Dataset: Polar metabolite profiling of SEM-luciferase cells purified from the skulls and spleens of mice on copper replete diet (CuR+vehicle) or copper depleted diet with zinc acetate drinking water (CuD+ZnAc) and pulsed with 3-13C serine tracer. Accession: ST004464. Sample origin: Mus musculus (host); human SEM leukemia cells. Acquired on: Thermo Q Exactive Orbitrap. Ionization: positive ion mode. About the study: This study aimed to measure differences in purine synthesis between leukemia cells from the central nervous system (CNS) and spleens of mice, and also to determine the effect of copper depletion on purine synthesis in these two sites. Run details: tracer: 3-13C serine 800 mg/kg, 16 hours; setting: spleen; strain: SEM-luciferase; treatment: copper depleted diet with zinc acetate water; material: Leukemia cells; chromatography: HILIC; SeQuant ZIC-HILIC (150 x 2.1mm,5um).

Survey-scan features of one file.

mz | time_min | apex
214.226 | 8.89 | 2.1e5
274.096 | 8.89 | 2.0e5
350.310 | 8.89 | 1.7e5
115.086 | 8.91 | 1.1e6
347.001 | 8.91 | 1.0e6
630.049 | 8.91 | 6.5e5
160.073 | 8.91 | 4.3e5
548.999 | 8.91 | 4.2e5
133.097 | 8.91 | 2.9e5
274.061 | 8.91 | 2.7e5
518.223 | 8.91 | 2.7e5
271.096 | 8.91 | 2.5e5
210.194 | 8.91 | 2.5e5
324.031 | 8.91 | 2.4e5
209.152 | 8.91 | 2.2e5
115.050 | 8.91 | 1.9e5
251.179 | 8.91 | 1.8e5
164.091 | 8.91 | 1.7e5
120.101 | 8.91 | 1.5e5
380.317 | 8.91 | 1.4e5
114.054 | 8.93 | 1.1e6
529.013 | 8.93 | 9.7e5
177.100 | 8.93 | 8.3e5
837.119 | 8.93 | 7.5e5
691.105 | 8.93 | 7.4e5
459.046 | 8.93 | 6.8e5
70.065 | 8.93 | 6.2e5
680.131 | 8.93 | 4.6e5
196.060 | 8.93 | 4.4e5
819.098 | 8.93 | 4.2e5
430.012 | 8.93 | 4.0e5
570.093 | 8.93 | 3.5e5
263.068 | 8.93 | 2.9e5
479.017 | 8.93 | 2.8e5
317.042 | 8.93 | 2.6e5
400.283 | 8.93 | 2.6e5
86.060 | 8.93 | 2.3e5
76.457 | 8.93 | 2.1e5
76.458 | 8.93 | 2.1e5
124.058 | 8.93 | 1.8e5
